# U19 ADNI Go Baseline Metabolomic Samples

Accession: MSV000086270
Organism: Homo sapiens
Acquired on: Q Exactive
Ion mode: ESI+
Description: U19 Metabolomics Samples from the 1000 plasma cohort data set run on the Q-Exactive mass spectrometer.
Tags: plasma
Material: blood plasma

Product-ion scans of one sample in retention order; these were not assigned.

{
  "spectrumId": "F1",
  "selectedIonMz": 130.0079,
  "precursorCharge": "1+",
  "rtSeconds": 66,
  "mz_array": [72.9377, 84.0448, 84.0812, 87.0044, 88.9529, 97.0079, 107.9506, 113.9637, 120.0236, 125.9610],
  "intensity_array": [29, 37, 23, 49, 22, 100, 39, 56, 27, 34]
}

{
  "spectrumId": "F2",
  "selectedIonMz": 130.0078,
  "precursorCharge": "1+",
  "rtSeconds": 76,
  "mz_array": [72.9376, 78.9974, 84.0448, 84.0812, 88.9528, 97.0078, 107.9505, 113.9636, 120.0235, 125.9608],
  "intensity_array": [27, 19, 41, 28, 18, 100, 37, 30, 25, 28]
}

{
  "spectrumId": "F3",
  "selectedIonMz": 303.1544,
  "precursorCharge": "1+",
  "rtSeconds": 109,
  "mz_array": [80.9483, 90.9770, 108.9514, 118.0499, 154.9161, 157.9003, 164.9203, 179.0700, 215.0919, 253.8797],
  "intensity_array": [9, 100, 7, 33, 7, 8, 20, 16, 8, 10]
}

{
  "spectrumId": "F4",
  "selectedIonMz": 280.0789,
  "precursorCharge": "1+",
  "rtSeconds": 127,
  "mz_array": [80.9484, 82.9453, 90.9771, 91.1292, 93.0386, 149.0233, 164.9207, 219.0566, 220.0603, 280.0792],
  "intensity_array": [7, 23, 11, 5, 4, 9, 12, 21, 5, 100]
}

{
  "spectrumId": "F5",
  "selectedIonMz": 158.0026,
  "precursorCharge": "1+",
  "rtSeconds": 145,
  "mz_array": [55.9351, 90.9480, 90.9770, 97.0079, 106.9921, 113.9638, 125.0024, 128.9507, 131.9741, 135.9452],
  "intensity_array": [35, 17, 20, 48, 90, 50, 100, 52, 18, 23]
}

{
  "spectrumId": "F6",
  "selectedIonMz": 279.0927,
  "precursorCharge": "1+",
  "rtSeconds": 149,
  "mz_array": [80.9483, 82.9453, 86.0968, 90.9770, 149.0231, 164.9202, 204.0434, 219.0564, 220.0592, 279.0926],
  "intensity_array": [24, 10, 12, 4, 6, 4, 3, 23, 3, 100]
}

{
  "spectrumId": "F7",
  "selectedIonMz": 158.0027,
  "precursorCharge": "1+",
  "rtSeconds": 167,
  "mz_array": [55.9351, 90.9770, 97.0079, 106.9921, 113.9638, 125.0025, 128.9507, 131.9741, 135.9452, 146.9612],
  "intensity_array": [28, 26, 49, 88, 37, 100, 43, 18, 26, 15]
}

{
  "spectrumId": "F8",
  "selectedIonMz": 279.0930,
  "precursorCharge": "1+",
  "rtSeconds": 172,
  "mz_array": [78.0990, 80.9483, 82.9453, 90.9770, 120.0807, 149.0230, 164.9203, 219.0564, 220.0602, 279.0929],
  "intensity_array": [2, 21, 6, 6, 8, 10, 3, 21, 3, 100]
}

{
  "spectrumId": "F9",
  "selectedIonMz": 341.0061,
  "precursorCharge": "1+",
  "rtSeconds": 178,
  "mz_array": [217.0596, 261.0493, 262.0525, 277.0441, 341.0061],
  "intensity_array": [8, 100, 16, 6, 21]
}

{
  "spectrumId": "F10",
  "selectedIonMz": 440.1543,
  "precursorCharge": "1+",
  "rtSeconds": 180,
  "mz_array": [80.9484, 90.9770, 141.0178, 158.9636, 201.0908, 215.0699, 216.0730, 226.9513, 247.0959, 248.0993],
  "intensity_array": [7, 32, 26, 12, 80, 92, 19, 7, 100, 15]
}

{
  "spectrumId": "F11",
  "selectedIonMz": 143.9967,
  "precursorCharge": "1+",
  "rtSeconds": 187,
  "mz_array": [58.0658, 72.0813, 84.9601, 100.1124, 102.9705, 103.9558, 114.1153, 120.0236, 121.9662, 122.0192],
  "intensity_array": [6, 17, 63, 100, 11, 7, 42, 21, 21, 8]
}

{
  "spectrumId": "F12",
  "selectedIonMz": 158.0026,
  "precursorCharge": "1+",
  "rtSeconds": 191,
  "mz_array": [55.9351, 72.0813, 78.9976, 90.9770, 97.0079, 106.9921, 113.9638, 125.0025, 128.9507, 135.9452],
  "intensity_array": [25, 17, 19, 41, 43, 90, 35, 100, 44, 20]
}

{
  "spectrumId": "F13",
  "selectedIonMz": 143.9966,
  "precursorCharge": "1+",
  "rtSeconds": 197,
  "mz_array": [58.0658, 72.0813, 84.9601, 100.1123, 102.9705, 103.9558, 114.1152, 120.0236, 120.9808, 121.9661],
  "intensity_array": [6, 18, 54, 100, 11, 7, 35, 19, 6, 25]
}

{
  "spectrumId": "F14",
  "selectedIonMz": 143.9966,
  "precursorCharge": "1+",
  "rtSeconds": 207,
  "mz_array": [72.0813, 79.0184, 84.9601, 100.1123, 102.9705, 103.9558, 114.1153, 120.0236, 121.9662, 122.0192],
  "intensity_array": [17, 13, 50, 100, 13, 9, 32, 18, 31, 7]
}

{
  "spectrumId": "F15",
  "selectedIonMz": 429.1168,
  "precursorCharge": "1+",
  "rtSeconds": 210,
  "mz_array": [80.9483, 83.1027, 90.9770, 158.9637, 164.9204, 223.9371, 226.9511, 253.0826, 368.0474, 429.1181],
  "intensity_array": [15, 4, 100, 50, 5, 5, 48, 10, 5, 9]
}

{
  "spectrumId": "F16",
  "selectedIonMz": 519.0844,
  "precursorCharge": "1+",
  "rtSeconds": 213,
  "mz_array": [62.9824, 104.9925, 118.9716, 131.9793, 178.9927, 185.0961, 275.0649, 276.0685, 289.0800, 317.0762],
  "intensity_array": [34, 48, 100, 26, 38, 14, 85, 11, 16, 23]
}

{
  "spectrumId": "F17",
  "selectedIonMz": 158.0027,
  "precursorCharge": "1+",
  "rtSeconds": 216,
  "mz_array": [55.9351, 72.0813, 78.9975, 90.9770, 97.0079, 106.9921, 113.9638, 125.0025, 128.9507, 131.9742],
  "intensity_array": [21, 23, 18, 81, 58, 100, 33, 97, 36, 19]
}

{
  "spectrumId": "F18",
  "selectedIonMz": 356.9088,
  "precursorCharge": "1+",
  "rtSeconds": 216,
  "mz_array": [80.9483, 90.9770, 130.9685, 159.1939, 202.1105, 204.9577, 220.9342, 288.9218, 309.0384],
  "intensity_array": [16, 100, 5, 5, 5, 6, 58, 24, 6]
}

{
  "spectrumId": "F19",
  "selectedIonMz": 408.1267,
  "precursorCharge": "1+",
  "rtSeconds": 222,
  "mz_array": [80.9483, 90.9770, 234.0834, 235.0901, 248.0990, 272.9438, 311.0529, 312.0566, 313.0677, 327.0847],
  "intensity_array": [17, 35, 22, 9, 20, 8, 100, 31, 10, 11]
}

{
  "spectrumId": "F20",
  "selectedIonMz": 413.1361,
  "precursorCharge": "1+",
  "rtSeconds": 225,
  "mz_array": [79.9912, 80.9483, 82.9454, 90.9769, 142.9384, 182.8962, 220.9345, 278.8937, 288.9221, 362.7483],
  "intensity_array": [9, 37, 15, 40, 100, 10, 18, 9, 10, 8]
}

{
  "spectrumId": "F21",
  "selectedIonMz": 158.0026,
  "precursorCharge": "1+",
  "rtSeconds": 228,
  "mz_array": [72.0814, 78.9975, 90.9770, 97.0079, 98.0967, 106.9921, 113.9638, 125.0025, 128.9507, 131.9742],
  "intensity_array": [20, 19, 75, 50, 16, 89, 34, 100, 32, 17]
}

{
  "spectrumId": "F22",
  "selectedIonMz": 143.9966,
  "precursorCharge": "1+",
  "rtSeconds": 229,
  "mz_array": [72.0813, 84.9601, 100.1123, 101.1157, 102.9704, 103.9558, 114.1152, 120.0235, 121.9662, 122.0192],
  "intensity_array": [17, 41, 100, 4, 10, 8, 25, 11, 38, 5]
}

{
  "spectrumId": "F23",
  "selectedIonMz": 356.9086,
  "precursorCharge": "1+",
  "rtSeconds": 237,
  "mz_array": [51.0777, 80.9483, 82.9454, 90.9770, 213.9479, 220.9340, 288.9210, 311.1248, 347.3789],
  "intensity_array": [5, 18, 6, 100, 5, 74, 25, 6, 6]
}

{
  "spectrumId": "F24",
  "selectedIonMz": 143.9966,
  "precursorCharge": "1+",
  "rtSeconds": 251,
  "mz_array": [58.0658, 62.9297, 72.0813, 84.9601, 100.1123, 102.9704, 103.9557, 114.1153, 120.0235, 121.9661],
  "intensity_array": [4, 7, 14, 31, 100, 6, 17, 18, 9, 60]
}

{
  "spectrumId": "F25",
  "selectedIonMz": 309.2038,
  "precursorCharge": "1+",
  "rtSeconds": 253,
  "mz_array": [80.9483, 108.0446, 109.0650, 123.0806, 139.0752, 156.0764, 167.1066, 265.1786, 293.1744, 309.2031],
  "intensity_array": [8, 6, 7, 5, 5, 9, 10, 9, 15, 100]
}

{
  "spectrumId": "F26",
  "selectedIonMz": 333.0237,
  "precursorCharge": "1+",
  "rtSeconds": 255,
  "mz_array": [80.9484, 82.9454, 90.9772, 106.9429, 128.9534, 139.9391, 149.0597, 196.9608, 275.0647, 276.0692],
  "intensity_array": [23, 7, 9, 5, 37, 5, 13, 5, 100, 17]
}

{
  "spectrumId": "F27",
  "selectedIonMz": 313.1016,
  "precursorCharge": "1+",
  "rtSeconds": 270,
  "mz_array": [90.9770, 149.0596, 209.1168, 210.1204, 238.1147, 239.1177, 269.1119, 270.1155, 277.2157, 313.1014],
  "intensity_array": [9, 12, 5, 13, 14, 5, 100, 18, 5, 60]
}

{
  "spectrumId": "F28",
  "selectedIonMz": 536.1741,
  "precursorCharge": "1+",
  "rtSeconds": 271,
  "mz_array": [90.9768, 128.9535, 137.0418, 138.0451, 141.0177, 236.0995, 283.0945, 376.0729, 388.9505, 401.3658],
  "intensity_array": [6, 15, 100, 8, 6, 7, 32, 6, 6, 6]
}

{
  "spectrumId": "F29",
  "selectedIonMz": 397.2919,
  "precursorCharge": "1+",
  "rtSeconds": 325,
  "mz_array": [57.0706, 80.9484, 85.1016, 90.9769, 97.0925, 129.0546, 134.8738, 326.9688, 380.3160, 397.2918],
  "intensity_array": [8, 20, 7, 12, 7, 7, 7, 7, 7, 100]
}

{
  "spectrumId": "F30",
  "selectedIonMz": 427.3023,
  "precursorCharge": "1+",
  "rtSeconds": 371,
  "mz_array": [80.9483, 81.1123, 90.9770, 96.9221, 107.9672, 156.9868, 158.9639, 237.2661, 298.7960, 427.3021],
  "intensity_array": [8, 3, 13, 6, 3, 5, 4, 3, 3, 100]
}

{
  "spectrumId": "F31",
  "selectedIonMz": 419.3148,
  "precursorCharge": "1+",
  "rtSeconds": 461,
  "mz_array": [57.0706, 71.0861, 72.0894, 85.1016, 149.0231, 150.0264],
  "intensity_array": [34, 73, 4, 43, 100, 10]
}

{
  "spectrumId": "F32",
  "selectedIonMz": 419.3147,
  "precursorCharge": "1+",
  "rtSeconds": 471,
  "mz_array": [57.0706, 71.0861, 85.1016, 149.0232, 150.0267],
  "intensity_array": [30, 62, 35, 100, 11]
}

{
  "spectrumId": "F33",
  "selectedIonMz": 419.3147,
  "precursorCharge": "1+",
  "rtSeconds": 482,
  "mz_array": [57.0706, 71.0861, 72.0894, 85.1017, 149.0232, 150.0266, 237.1092],
  "intensity_array": [30, 60, 4, 34, 100, 8, 3]
}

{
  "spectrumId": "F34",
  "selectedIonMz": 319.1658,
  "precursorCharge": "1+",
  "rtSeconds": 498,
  "mz_array": [90.9770, 182.8943, 184.8887, 252.8757, 319.1660],
  "intensity_array": [7, 3, 77, 9, 100]
}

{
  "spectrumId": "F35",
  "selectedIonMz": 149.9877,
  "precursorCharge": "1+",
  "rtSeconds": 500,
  "mz_array": [87.0044, 88.0046, 97.0098, 100.0246, 111.0203, 113.9638, 115.9641, 126.9719, 128.0192, 133.9744],
  "intensity_array": [18, 100, 60, 24, 36, 17, 38, 19, 52, 22]
}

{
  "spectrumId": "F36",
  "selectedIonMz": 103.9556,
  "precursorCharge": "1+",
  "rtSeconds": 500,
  "mz_array": [58.0658, 59.0610, 60.0563, 60.9583, 62.9297, 64.0164, 64.0480, 64.9277, 80.0348, 100.0246],
  "intensity_array": [100, 14, 27, 7, 90, 12, 5, 7, 6, 5]
}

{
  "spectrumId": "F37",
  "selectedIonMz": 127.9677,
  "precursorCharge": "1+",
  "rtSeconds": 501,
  "mz_array": [77.0016, 82.0655, 85.0073, 86.0068, 86.9416, 95.0119, 98.0139, 104.9518, 111.9685, 112.9668],
  "intensity_array": [6, 4, 5, 100, 5, 14, 3, 5, 67, 6]
}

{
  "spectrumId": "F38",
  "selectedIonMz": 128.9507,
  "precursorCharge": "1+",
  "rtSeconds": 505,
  "mz_array": [77.9992, 86.0068, 87.0044, 88.9529, 96.0096, 111.9684, 112.9669, 113.9638],
  "intensity_array": [7, 6, 100, 3, 14, 5, 4, 74]
}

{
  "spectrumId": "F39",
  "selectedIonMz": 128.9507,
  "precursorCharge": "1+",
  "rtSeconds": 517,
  "mz_array": [77.9992, 86.0068, 87.0044, 96.0096, 97.0079, 111.9684, 113.9637],
  "intensity_array": [6, 6, 100, 13, 3, 5, 73]
}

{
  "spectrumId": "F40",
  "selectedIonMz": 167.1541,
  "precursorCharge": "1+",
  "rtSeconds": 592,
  "mz_array": [84.9601, 102.9705, 120.9809, 125.9861, 126.9719, 128.0192, 143.9966, 146.0295, 167.1540],
  "intensity_array": [100, 20, 12, 5, 3, 7, 6, 5, 28]
}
